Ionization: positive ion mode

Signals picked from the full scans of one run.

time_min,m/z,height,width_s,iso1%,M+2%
17.83,251.875,3.3e1,2,-,-
17.84,275.875,4.2e1,4,-,-
17.84,126.963,3.9e1,3,-,-
17.84,426.756,2.3e1,4,-,-
17.85,130.010,2.8e1,7,-,-
17.85,102.015,2.2e1,4,-,-
17.86,256.900,4.4e1,6,-,-
17.86,370.835,3.7e1,7,-,-
17.86,140.952,2.9e1,4,-,-
17.86,139.466,1.9e1,4,-,-
17.86,109.021,1.4e1,2,-,-
17.88,259.886,5.2e1,6,-,-
17.88,394.767,1.8e1,4,-,-
17.89,423.741,2.2e1,3,-,-
17.89,286.881,3.7e1,4,-,-
17.89,175.957,1.9e1,3,-,-
17.90,201.978,4.7e1,4,-,-
17.90,178.991,1.3e1,6,-,-
17.91,129.953,2.3e1,4,-,-
17.91,498.688,1.0e1,4,-,-
17.92,125.961,2.0e1,4,-,-
17.93,145.930,5.2e1,8,-,-
17.93,110.520,3.1e1,13,-,-
17.93,183.990,2.3e1,5,-,-
17.93,180.985,1.6e1,3,-,-
17.93,253.837,1.2e1,6,-,-
17.94,109.021,1.6e1,11,-,-
17.94,121.960,7.1e0,6,-,-
17.94,208.936,7.1e0,5,-,-
17.94,421.788,2.5e1,6,-,-
17.94,163.989,2.0e1,8,-,-
17.94,230.879,1.4e1,8,-,-
17.95,260.882,3.3e1,4,-,-
17.95,144.984,2.3e1,4,-,-
17.95,100.510,2.2e1,13,-,-
17.95,225.888,1.2e1,4,-,-
17.95,112.517,1.0e1,4,-,-
17.96,453.782,5.7e1,5,-,-
17.96,201.005,3.5e1,5,-,-
17.96,421.798,1.7e1,7,-,-
17.96,185.987,1.4e1,5,-,-
17.96,122.964,9.2e0,6,-,-
17.97,158.004,3.6e1,4,-,-
17.97,512.816,3.3e1,9,-,-
17.97,174.962,1.3e1,6,-,-
17.97,418.789,1.2e1,7,-,-
17.98,263.869,3.6e1,5,-,-
17.98,375.789,1.2e1,4,-,-
17.98,206.436,1.1e1,3,-,-
17.98,133.928,7.1e0,6,-,-
17.98,462.831,7.1e0,4,-,-
17.99,156.968,5.0e1,8,-,-
17.99,129.958,1.9e1,4,-,-
17.99,127.455,1.6e1,5,-,-
17.99,103.957,1.6e1,3,-,-
18.00,299.908,3.9e1,5,-,-
18.00,117.938,2.9e1,7,-,-
18.00,130.006,2.4e1,7,-,-
18.00,238.369,1.4e1,3,-,-
18.00,510.823,8.1e0,6,-,-
18.00,318.790,2.6e1,7,-,-
18.00,247.949,1.2e1,7,-,-
18.00,526.710,8.1e0,5,-,-
18.00,145.984,7.1e0,5,-,-
18.01,144.981,3.1e1,4,-,-
18.01,206.431,1.7e1,2,-,-
18.01,217.854,1.1e1,4,-,-
18.02,112.959,5.8e1,20,-,-
18.02,406.791,2.3e1,8,-,-
18.02,126.964,2.2e1,8,-,-
18.02,137.987,2.1e1,3,-,-
18.02,155.984,2.1e1,3,-,-
18.02,242.889,1.9e1,8,-,-
18.02,136.458,1.5e1,3,-,-
18.02,361.805,1.3e1,4,-,-
18.03,259.889,5.5e1,4,-,-
18.04,171.993,5.8e1,9,-,-
18.04,425.779,1.6e1,6,-,-
18.04,525.717,1.3e1,5,-,-
18.04,153.002,1.3e1,5,-,-
18.05,225.891,9.1e0,4,-,-
18.05,425.793,8.1e0,6,-,-
18.05,300.899,9.6e0,3,-,-
18.05,237.366,8.1e0,3,-,-
18.05,581.640,8.1e0,4,-,-
18.05,143.035,7.2e0,3,-,-
18.06,184.991,2.4e1,4,-,-
18.06,454.776,7.1e0,2,-,-
18.07,131.970,2.4e1,3,-,-
18.07,140.962,2.3e1,7,-,-
18.08,145.933,4.7e1,3,-,-
18.08,124.958,1.4e1,7,-,-
18.08,125.470,1.3e1,11,-,-
18.08,375.780,1.0e1,3,-,-
18.09,129.953,1.3e1,3,-,-
18.11,276.899,2.5e1,12,-,-
18.11,100.507,2.2e1,8,-,-
18.11,288.888,2.1e1,12,-,-
18.11,552.668,9.6e0,5,-,-
18.11,262.861,2.6e1,9,-,-
18.11,136.460,1.6e1,6,-,-
18.12,213.891,1.2e1,6,-,-
18.12,597.642,1.2e1,4,-,-
18.13,304.889,2.7e1,7,-,-
18.13,108.961,1.2e1,7,-,-
18.14,304.894,2.8e1,3,-,-
18.15,509.714,2.2e1,9,-,-
18.16,217.857,1.6e1,4,-,-
18.16,160.967,7.1e0,4,-,-
18.16,117.935,2.7e1,4,-,-
18.17,145.926,2.7e1,5,-,-
18.17,124.958,9.2e0,5,-,-
18.17,330.805,9.1e0,6,-,-
18.18,149.954,1.8e1,7,-,-
18.18,598.654,8.1e0,7,-,-
18.18,127.451,8.1e0,8,-,-
18.19,256.890,2.2e1,9,-,-
18.19,144.985,1.4e1,4,-,-
18.19,291.862,1.3e1,3,-,-
18.19,238.365,7.2e0,5,-,-
18.20,131.973,2.1e1,7,-,-
18.21,244.867,3.0e1,9,-,-
18.21,140.956,2.0e1,11,-,-
18.22,143.961,5.1e1,18,-,-
18.22,285.894,2.1e1,9,-,-
18.22,158.001,1.7e1,6,-,-
18.22,242.888,1.3e1,4,-,-
18.22,597.630,1.1e1,3,-,-
18.22,127.971,7.3e0,6,-,-
18.24,303.885,2.3e1,5,-,-
18.24,217.862,1.9e1,5,-,-
18.24,100.511,1.9e1,8,-,-
18.25,453.784,1.9e1,7,-,-
18.25,156.970,1.6e1,8,-,-
18.25,435.717,1.2e1,3,-,-
18.25,406.788,1.1e1,4,-,-
18.25,141.000,8.7e0,4,-,-
18.26,408.785,4.6e1,10,-,-
18.26,149.960,1.8e1,4,-,-
18.26,102.011,9.1e0,5,-,-
18.27,159.971,5.2e1,4,-,-
18.27,218.872,1.4e1,5,-,-
18.27,100.013,8.1e0,3,-,-
18.27,129.958,1.2e1,4,-,-
18.28,276.894,2.6e1,6,-,-
18.28,244.871,2.3e1,4,-,-
18.29,146.938,1.1e1,4,-,-
18.30,256.884,1.9e1,4,-,-
18.30,108.965,9.1e0,5,-,-
18.31,135.947,1.0e1,9,-,-
18.32,117.933,2.7e1,5,-,-
18.32,180.984,7.1e0,4,-,-
18.33,149.953,1.1e1,6,-,-
18.33,236.940,1.1e1,3,-,-
18.33,112.014,9.1e0,8,-,-
18.34,124.958,7.1e0,3,-,-
18.35,186.959,5.1e1,6,-,-
18.35,143.963,4.2e1,9,-,-
18.36,186.956,4.8e1,12,-,-
18.36,285.893,1.1e1,4,-,-
18.37,295.860,9.1e0,3,-,-
18.38,102.018,1.0e1,5,-,-
18.38,125.966,7.1e0,7,-,-
18.39,101.969,9.1e0,5,-,-
18.40,108.962,8.1e0,5,-,-
18.41,276.900,2.1e1,3,-,-
18.41,111.019,1.8e1,4,-,-
18.41,137.962,9.1e0,4,-,-
18.43,453.775,1.2e1,4,-,-
18.43,131.936,1.1e1,8,-,-
18.43,144.984,7.1e0,4,-,-
18.43,408.780,2.8e1,6,-,-
18.43,111.024,1.6e1,4,-,-
18.43,256.892,1.2e1,3,-,-
18.43,414.745,7.1e0,3,-,-
18.44,118.945,3.9e1,8,-,-
18.44,100.931,2.1e1,4,-,-
18.45,193.924,1.9e1,4,-,-
18.47,112.960,2.0e1,9,-,-
18.47,131.967,8.1e0,6,-,-
18.49,107.951,1.5e1,4,-,-
18.49,117.939,3.1e1,4,-,-
18.50,126.972,1.4e1,4,-,-
18.51,143.960,4.3e1,19,-,-
18.52,135.950,2.3e1,7,-,-
18.53,107.955,1.4e1,2,-,-
18.53,156.967,1.1e1,4,-,-
18.54,146.940,2.4e1,9,-,-
18.54,102.012,9.1e0,5,-,-
18.54,184.976,8.9e0,5,-,-
18.56,111.965,1.6e1,4,-,-
18.56,130.010,1.1e1,3,-,-
18.57,186.960,3.9e1,4,-,-
18.58,140.953,9.6e0,6,-,-
18.59,107.951,2.0e1,4,-,-
18.59,137.965,1.0e1,5,-,-
18.60,363.790,1.2e1,4,-,-
18.60,145.936,5.1e1,9,-,-
18.63,195.915,1.1e1,4,-,-
18.63,149.954,8.8e0,4,-,-
